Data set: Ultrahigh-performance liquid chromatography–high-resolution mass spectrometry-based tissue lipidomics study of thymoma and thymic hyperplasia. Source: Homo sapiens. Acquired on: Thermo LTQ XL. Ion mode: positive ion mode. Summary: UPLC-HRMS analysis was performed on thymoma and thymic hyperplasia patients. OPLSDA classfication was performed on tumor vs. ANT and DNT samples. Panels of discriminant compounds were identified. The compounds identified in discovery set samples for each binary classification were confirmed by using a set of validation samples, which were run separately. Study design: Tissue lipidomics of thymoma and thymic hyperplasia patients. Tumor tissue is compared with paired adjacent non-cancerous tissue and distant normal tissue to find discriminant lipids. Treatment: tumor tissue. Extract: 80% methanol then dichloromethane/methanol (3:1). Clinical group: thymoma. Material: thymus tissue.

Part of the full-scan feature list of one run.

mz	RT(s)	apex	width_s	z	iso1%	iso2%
778.574	664	1.3e6	18	1	44	7
702.542	666	6.5e5	18	1	34	5
812.616	671	2.6e6	18	1	52	10
610.540	674	4.4e6	17	1	42	8
638.569	677	1.2e6	18	1	35	-
102.127	678	1.8e5	48	-	-	-
636.556	683	2.2e6	17	1	44	-
664.587	683	7.2e5	15	1	42	7
504.512	685	3.5e5	16	1	32	3
567.581	685	1.7e5	12	1	27	4
102.127	686	2.0e5	26	1	5	-
785.653	691	2.2e5	14	1	34	6
728.558	696	3.2e5	18	1	37	-
762.602	699	9.4e6	17	1	46	11
566.549	699	2.3e5	15	-	-	-
660.554	703	1.7e5	17	1	34	8
788.586	704	2.8e5	15	1	50	14
788.652	704	2.1e5	30	-	-	-
759.638	705	1.3e6	19	1	37	5
864.644	708	1.6e5	23	-	-	-
796.583	710	1.9e6	17	1	42	7
788.617	711	3.8e7	31	1	49	13
788.642	713	3.1e5	24	1	51	15
811.667	716	3.0e6	21	1	51	-
838.629	716	3.1e5	17	1	41	9
813.671	718	2.8e5	17	1	16	-
636.555	722	9.5e5	19	1	38	-
770.570	722	2.1e5	16	1	37	-
785.654	725	3.9e5	18	1	32	-
662.571	729	5.3e5	18	1	38	-
664.586	729	2.3e5	17	-	-	-
814.631	730	3.3e6	49	1	51	12
102.127	731	1.9e5	4	-	-	-
778.575	732	5.9e5	17	1	43	6
690.602	734	2.5e5	17	1	35	6
840.646	738	3.1e5	27	-	-	-
754.574	743	3.7e5	17	1	39	-
102.127	744	2.5e5	5	-	-	-
102.127	754	2.5e5	12	-	-	-
822.600	758	2.7e5	19	1	42	8
